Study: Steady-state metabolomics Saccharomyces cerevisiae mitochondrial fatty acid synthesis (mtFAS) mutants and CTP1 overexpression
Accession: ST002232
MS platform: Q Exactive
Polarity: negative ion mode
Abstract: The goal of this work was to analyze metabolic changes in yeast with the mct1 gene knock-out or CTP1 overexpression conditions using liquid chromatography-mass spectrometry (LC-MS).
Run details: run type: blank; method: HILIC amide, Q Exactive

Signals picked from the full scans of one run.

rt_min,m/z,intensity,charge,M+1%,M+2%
7.48,93.010,6.4e6,-,-,-
7.48,117.021,4.6e6,-,-,-
7.49,112.986,6.5e6,-,-,-
7.49,170.047,4.0e6,-,-,-
7.49,132.021,3.6e6,-,-,-
7.50,107.037,8.2e7,1,6,-
7.50,131.037,6.3e7,1,6,-
7.50,145.052,4.1e7,-,-,-
7.50,90.010,2.1e7,-,-,-
7.50,146.036,9.2e6,-,-,-
7.50,135.945,9.0e6,-,-,-
7.50,116.026,8.8e6,1,9,-
7.50,159.031,8.8e6,1,9,-
7.50,122.036,7.7e6,-,-,-
7.50,143.037,6.1e6,1,8,19
7.50,89.015,5.7e6,-,-,-
7.50,120.021,5.7e6,-,-,-
7.50,238.085,4.6e6,-,-,-
7.50,137.941,3.9e6,-,-,-
7.51,106.041,4.9e8,-,-,-
7.51,118.041,2.9e7,1,6,4
7.51,157.052,2.6e7,-,-,-
7.51,121.052,2.6e7,-,-,-
7.51,130.041,2.5e7,-,-,-
7.51,172.063,2.4e7,1,9,-
7.51,120.057,1.8e7,-,-,-
7.51,213.090,1.4e7,1,11,-
7.51,171.068,1.4e7,-,-,-
7.51,186.079,1.2e7,1,10,-
7.51,225.089,1.0e7,-,-,-
7.51,252.100,8.7e6,1,14,-
7.51,198.079,8.6e6,-,-,-
7.51,237.089,8.2e6,1,10,-
7.51,184.063,7.0e6,1,10,-
7.51,158.047,6.9e6,1,8,-
7.51,211.074,6.8e6,-,-,-
7.51,196.063,6.4e6,1,12,-
7.51,155.037,6.4e6,1,9,-
7.51,223.074,6.0e6,-,-,-
7.51,182.047,5.7e6,1,11,12
7.51,175.063,5.5e6,1,11,-
7.51,173.047,5.2e6,-,-,-
7.51,169.052,4.8e6,-,-,-
7.51,161.047,4.2e6,-,-,-
7.51,264.100,4.1e6,-,-,-
7.51,147.031,4.0e6,-,-,-
7.51,199.074,4.0e6,-,-,-
7.51,239.105,4.0e6,1,15,-
7.51,227.105,3.9e6,-,-,-
7.51,187.074,3.8e6,-,-,-
7.51,266.116,3.8e6,-,-,-
7.51,200.058,3.5e6,-,-,-
7.52,153.992,1.4e7,-,-,-
7.52,182.989,4.8e6,-,-,-
7.53,94.005,5.1e6,-,-,-
7.54,112.986,6.5e6,-,-,-
7.55,83.025,1.7e7,-,-,-
7.59,95.917,5.4e6,-,-,-
7.63,106.041,1.4e8,1,5,-
7.63,116.929,2.8e7,-,-,-
7.63,153.992,2.0e7,1,4,-
7.63,83.025,1.3e7,-,-,-
7.63,94.005,7.0e6,-,-,-
7.63,93.021,4.7e6,-,-,-
7.63,115.921,4.7e6,-,-,-
7.63,179.989,4.2e6,-,-,-
7.63,112.986,6.6e6,-,-,-
7.63,182.989,5.3e6,-,-,-
7.66,83.025,7.2e6,-,-,-
7.66,94.005,4.8e6,-,-,-
7.68,107.037,2.4e7,1,4,-
7.68,131.037,2.0e7,1,7,-
7.68,83.025,1.5e7,-,-,-
7.68,90.010,8.7e6,-,-,-
7.68,145.052,1.5e7,1,8,-
7.68,107.045,1.2e7,1,3,-
7.68,130.041,1.2e7,1,8,11
7.68,121.052,1.1e7,1,5,-
7.68,118.041,1.0e7,1,7,-
7.68,157.052,9.8e6,1,9,-
7.68,120.057,8.9e6,1,7,7
7.68,172.063,7.6e6,1,9,-
7.68,171.068,7.0e6,-,-,-
7.68,133.052,5.4e6,1,5,-
7.68,159.068,5.3e6,1,8,-
7.68,213.090,5.0e6,1,11,-
7.68,147.068,4.8e6,-,-,-
7.68,114.937,4.7e6,-,-,-
7.68,186.079,4.4e6,1,10,-
7.68,163.063,4.1e6,1,7,-
7.69,112.986,1.6e7,1,2,-
7.69,153.992,1.3e7,-,-,-
7.69,194.974,1.2e7,1,6,45
7.69,275.011,1.0e7,1,12,46
7.69,110.036,7.2e6,-,-,-
7.69,144.992,6.0e6,-,-,-
7.69,248.960,5.8e6,-,-,-
7.69,115.921,4.7e6,-,-,-
7.70,120.057,8.9e6,1,7,-
7.70,132.057,8.8e6,1,6,-
7.70,148.052,3.5e6,1,9,-
7.71,109.041,7.3e6,1,5,3
7.72,153.992,1.0e7,-,-,-
7.72,115.921,4.9e6,-,-,-
7.77,153.992,9.4e6,-,-,-
7.77,115.921,5.9e6,-,-,-
7.81,115.921,9.5e6,-,-,-
7.81,100.934,3.6e6,-,-,-
7.81,153.993,1.1e7,1,4,-
7.81,219.992,4.4e6,-,-,-
7.97,115.921,7.0e6,-,-,-
7.97,219.992,5.2e6,-,-,-
7.98,112.986,4.6e6,-,-,-
8.00,106.041,2.5e7,1,5,-
8.06,410.205,9.2e6,1,21,3
8.07,112.986,5.1e6,1,3,-
8.08,115.921,8.6e6,-,-,-
8.08,219.992,7.8e6,1,1,-
8.12,153.992,7.9e6,-,-,-
8.15,106.041,4.8e7,1,5,-
8.15,120.057,3.9e6,1,6,2
8.15,130.041,3.9e6,1,9,4
8.15,132.057,3.7e6,1,9,-
8.15,109.041,3.7e6,1,7,3
8.16,410.205,7.5e6,1,20,-
8.16,153.992,5.6e6,-,-,-
8.19,112.986,5.0e6,-,-,-
8.21,115.921,7.5e6,-,-,-
8.23,153.992,7.5e6,-,-,-
8.23,219.992,6.4e6,-,-,-
8.29,115.921,6.6e6,-,-,-
8.29,112.986,5.1e6,-,-,-
8.34,153.992,8.3e6,-,-,-
8.36,219.992,7.2e6,-,-,-
8.40,106.041,4.9e7,1,5,-
8.40,109.041,4.1e6,1,5,2
8.40,83.025,3.6e6,1,3,-
8.48,410.205,6.2e6,1,20,-
8.53,153.993,9.9e6,-,-,-
8.53,115.921,9.2e6,-,-,-
9.34,112.986,6.7e6,-,-,-
9.54,153.993,8.2e6,-,-,-
9.55,115.921,9.3e6,-,-,-
9.56,219.992,1.4e7,-,-,-
9.62,106.041,4.0e6,-,-,-
9.64,106.041,1.2e7,1,5,-
9.65,153.993,9.5e6,1,4,2
9.65,219.992,6.0e6,-,-,-
9.65,115.921,4.0e6,-,-,-
9.66,112.986,5.0e6,1,3,-
9.72,106.041,1.5e7,1,5,-
9.79,106.041,1.5e7,-,-,-
9.86,153.993,7.0e6,-,-,-
9.87,112.986,7.2e6,-,-,-
9.90,106.041,1.6e7,1,5,-
9.99,115.921,1.2e7,-,-,-
10.02,219.992,1.8e7,-,-,-
10.02,100.934,5.6e6,-,-,-
10.41,106.041,8.1e6,1,6,-
10.43,106.041,4.7e6,-,-,-
10.45,153.993,8.4e6,-,-,-
10.47,106.041,1.6e7,1,5,-
10.51,106.041,1.8e7,1,6,-
10.53,109.041,5.3e6,1,5,-
10.53,110.036,4.5e6,-,-,-
10.53,83.025,4.3e6,-,-,-
10.53,145.052,3.7e6,-,-,-
10.53,132.057,4.5e6,-,-,-
10.53,120.057,4.2e6,-,-,-
10.53,130.041,4.2e6,-,-,-
10.57,106.041,6.1e7,1,5,-
10.57,109.041,4.8e6,-,-,-
10.57,110.036,4.0e6,-,-,-
10.57,120.057,3.8e6,-,-,-
10.57,132.057,3.7e6,-,-,-
10.57,130.041,3.6e6,-,-,-
10.58,115.921,8.4e6,-,-,-
10.60,106.041,1.5e8,1,4,-
10.60,109.041,7.7e6,1,5,-
10.60,145.052,7.6e6,1,8,7
10.60,83.025,5.6e6,-,-,-
10.60,110.036,5.3e6,-,-,-
10.60,133.052,3.7e6,-,-,-
10.60,134.036,3.5e6,-,-,-
10.60,130.041,8.9e6,1,6,4
10.60,120.057,7.9e6,1,7,-
10.60,132.057,7.8e6,1,7,-
10.60,157.052,6.4e6,1,9,-
10.60,131.037,6.0e6,1,6,21
10.60,171.068,5.5e6,-,-,-
10.60,118.041,5.1e6,-,-,-
10.60,121.052,4.5e6,-,-,-
10.60,159.068,4.1e6,-,-,-
10.60,90.010,3.7e6,-,-,-
10.60,91.030,3.7e6,-,-,-
10.60,107.037,3.5e6,-,-,-
10.62,115.921,5.7e6,-,-,-
10.63,106.041,3.8e7,-,-,-
10.66,106.041,1.9e8,-,-,-
10.66,110.036,8.6e6,-,-,-
10.66,83.025,8.4e6,-,-,-
10.66,118.041,5.8e6,-,-,-
10.67,219.992,4.2e6,-,-,-
10.71,106.041,2.9e8,1,4,-
10.71,145.052,1.4e7,1,8,-
10.71,130.041,1.3e7,1,7,-
10.71,132.057,1.1e7,1,7,7
10.71,109.041,1.1e7,1,6,3
10.71,120.057,1.1e7,1,7,-
10.71,83.025,1.0e7,-,-,-
10.71,131.037,9.5e6,-,-,-
10.71,110.036,9.4e6,1,4,-
10.71,157.052,9.3e6,1,9,-
10.71,118.041,8.4e6,-,-,-
10.71,121.052,8.2e6,-,-,-
10.71,171.068,7.1e6,-,-,-
10.71,107.037,6.8e6,-,-,-
10.71,159.068,6.5e6,1,10,-
10.71,133.052,5.9e6,-,-,-
10.71,147.068,5.8e6,-,-,-
10.71,91.030,5.6e6,-,-,-
10.71,186.079,4.7e6,1,10,-
10.71,172.063,4.7e6,-,-,-
10.71,134.036,4.7e6,1,7,-
10.71,213.090,4.6e6,-,-,-
10.71,163.063,4.5e6,-,-,-
10.71,92.026,4.5e6,-,-,-
10.71,148.052,4.4e6,-,-,-
10.71,198.079,3.9e6,-,-,-
10.71,144.057,3.7e6,-,-,-
10.71,136.052,3.6e6,-,-,-
10.72,316.948,3.5e6,1,6,-
10.72,112.986,1.4e7,-,-,-
10.72,248.960,5.6e6,1,5,-
10.73,106.041,2.5e8,1,5,-
10.75,106.041,2.8e8,-,-,-
10.75,83.025,1.4e7,-,-,-
10.76,153.992,1.5e7,1,4,-
10.76,115.921,6.4e6,-,-,-
10.76,219.992,6.2e6,-,-,-
10.77,107.045,1.7e7,1,2,70
10.77,83.025,1.6e7,-,-,-
10.77,132.057,1.4e7,1,6,5
10.77,110.036,1.0e7,1,4,4
10.77,133.052,8.9e6,1,7,13
10.77,92.026,6.7e6,-,-,-
10.77,91.030,6.3e6,1,6,-
10.77,148.052,5.1e6,-,-,-
10.77,136.052,4.7e6,-,-,-
10.77,105.046,4.1e6,-,-,-
10.77,150.068,3.8e6,-,-,-
10.79,106.038,3.7e6,-,-,-
10.82,120.057,1.6e7,-,-,-
10.82,116.026,7.1e6,1,6,-
10.83,153.992,1.4e7,1,5,-
10.83,248.960,8.8e6,-,-,-
10.83,115.921,6.2e6,-,-,-
10.83,316.948,5.9e6,-,-,-
10.84,90.010,8.8e6,-,-,-
10.84,89.015,3.5e6,-,-,-
10.86,106.041,3.8e8,1,4,-
10.86,107.037,2.6e7,1,5,-
10.86,131.037,2.3e7,1,6,10
10.86,145.052,2.2e7,1,7,-
10.86,130.041,1.9e7,-,-,-
10.86,121.052,1.8e7,1,5,-
10.86,118.041,1.6e7,1,6,-
10.86,157.052,1.5e7,-,-,-
10.86,120.057,1.4e7,1,7,6
10.86,171.068,1.0e7,1,9,10
10.86,109.041,1.0e7,-,-,-
10.86,172.063,9.7e6,1,10,15
10.86,110.036,9.1e6,-,-,-
10.86,213.090,9.1e6,1,10,9
10.86,159.068,8.9e6,-,-,-
10.86,186.079,8.0e6,1,9,-
10.86,147.068,7.5e6,-,-,-
10.86,134.036,7.1e6,1,7,-
10.86,163.063,6.9e6,-,-,-
10.86,225.089,5.5e6,1,12,-
10.86,198.079,5.2e6,-,-,-
10.86,122.036,4.9e6,-,-,-
10.86,144.057,4.5e6,-,-,-
10.86,184.063,4.1e6,-,-,-
10.86,124.052,4.0e6,-,-,-
10.86,237.089,3.9e6,-,-,-
10.86,210.079,3.7e6,-,-,-
10.86,252.100,3.6e6,-,-,-
10.88,248.960,7.7e6,-,-,-
10.88,316.948,5.5e6,-,-,-
10.88,116.929,1.6e7,-,-,-
10.89,130.041,2.1e7,1,7,-
10.89,121.052,2.1e7,1,6,-
10.89,118.041,1.9e7,1,7,4
10.89,157.052,1.6e7,1,10,-
10.89,90.010,1.3e7,1,5,-
10.89,213.090,8.7e6,1,10,-
10.89,116.026,7.0e6,-,-,-
10.89,225.090,5.4e6,-,-,-
10.89,146.036,5.0e6,-,-,-
10.89,89.015,4.7e6,-,-,-
10.89,107.038,4.0e6,-,-,-
10.89,158.047,3.9e6,-,-,-
10.89,155.037,3.9e6,-,-,-
10.89,252.100,3.7e6,1,12,-
10.89,210.079,3.7e6,-,-,-
10.89,196.063,3.6e6,1,8,-
10.89,143.037,3.6e6,-,-,-
10.91,131.037,3.0e7,1,6,-
10.92,107.037,4.5e7,1,5,-
10.92,145.052,3.0e7,-,-,-
10.92,106.043,2.9e7,-,-,-
10.92,83.025,2.1e7,1,3,-
10.92,107.045,2.1e7,1,3,-
10.92,172.063,1.2e7,-,-,-
10.92,275.011,5.4e6,-,-,-
10.92,191.058,4.4e6,1,8,-
10.93,112.986,2.0e7,-,-,-
10.93,248.961,7.9e6,-,-,-
10.93,316.948,5.1e6,1,7,-
10.93,194.974,3.9e6,-,-,-
11.00,341.099,3.6e6,1,16,-
11.07,219.992,1.5e7,1,2,3
11.10,100.934,4.1e6,-,-,-
11.25,100.934,4.3e6,-,-,-
11.26,115.921,1.2e7,-,-,-
11.29,481.242,6.2e6,1,26,-
11.46,119.035,6.9e6,1,4,-
11.59,517.219,5.2e6,-,-,-
11.61,153.992,7.2e6,-,-,-
11.61,106.041,6.0e6,-,-,-
11.65,119.035,3.9e6,1,5,-
11.71,455.215,7.9e6,-,-,-
11.71,517.218,5.3e6,-,-,-
12.56,588.256,3.5e6,1,30,33
12.57,194.906,5.4e6,-,-,-
13.03,552.279,3.5e6,-,-,-
13.13,526.252,9.9e6,1,26,5
13.20,597.289,6.4e6,1,31,-
13.26,138.971,5.0e6,-,-,-
13.59,194.906,4.6e6,-,-,-
13.60,136.892,4.4e6,-,-,-
13.62,134.895,1.5e7,1,1,-
13.74,96.960,1.0e8,-,-,-
13.74,194.928,1.3e7,-,-,-
13.75,259.839,1.5e7,-,-,-
13.75,196.886,2.2e7,-,-,-
13.75,174.938,6.1e6,-,-,-
13.75,179.883,4.3e6,-,-,-
13.75,98.956,4.3e6,-,-,-
13.83,238.870,7.2e6,-,-,-
13.83,310.855,7.2e6,-,-,-
13.83,309.856,6.7e6,-,-,-
13.83,234.872,6.4e6,-,-,-
13.83,314.858,4.1e6,-,-,-
13.83,308.855,4.0e6,-,-,-
13.83,312.856,9.8e6,-,-,-
13.83,237.871,6.5e6,-,-,-
13.83,306.857,6.1e6,-,-,-
13.83,242.873,4.1e6,-,-,-
13.83,236.871,4.1e6,-,-,-
13.84,239.872,4.0e6,-,-,-
13.85,240.871,9.7e6,-,-,-
13.85,234.878,4.7e6,-,-,-
13.85,311.856,4.0e6,-,-,-
13.85,232.877,3.5e6,-,-,-
13.89,162.894,8.5e6,-,-,-
13.89,160.893,6.4e6,-,-,-
13.89,156.895,5.6e6,-,-,-
13.89,164.896,3.7e6,-,-,-
13.94,161.894,3.5e6,-,-,-
13.97,159.894,5.7e6,-,-,-
14.73,122.970,3.7e7,-,-,-
14.79,122.970,3.5e7,1,1,-
15.10,122.970,3.6e7,-,-,-
15.20,196.902,4.5e6,-,-,-
15.30,236.916,5.6e6,-,-,-
15.36,176.949,5.2e6,-,-,-
15.36,234.920,5.3e6,-,-,-
15.43,116.929,2.7e7,-,-,-
15.43,174.954,4.0e6,-,-,-
15.44,158.939,2.1e7,1,2,1
15.50,99.926,5.8e6,-,-,-
15.84,116.929,1.8e7,-,-,-
15.84,158.939,1.6e7,-,-,-
15.84,99.926,5.5e6,-,-,-
15.90,158.939,2.0e7,1,2,3
15.90,99.926,9.7e6,-,-,-
15.90,174.953,4.4e6,-,-,-
15.90,240.871,5.2e6,-,-,-
15.90,162.894,3.6e6,-,-,-
15.91,116.929,2.2e7,-,-,-
15.91,237.871,3.7e6,-,-,-
15.91,238.870,3.6e6,-,-,-
16.19,134.895,7.0e6,-,-,-
16.19,194.906,6.7e6,-,-,-
16.25,116.929,1.1e7,-,-,-
16.47,194.906,8.7e6,-,-,-
16.47,134.895,7.7e6,-,-,-
16.55,194.906,6.8e6,-,-,-
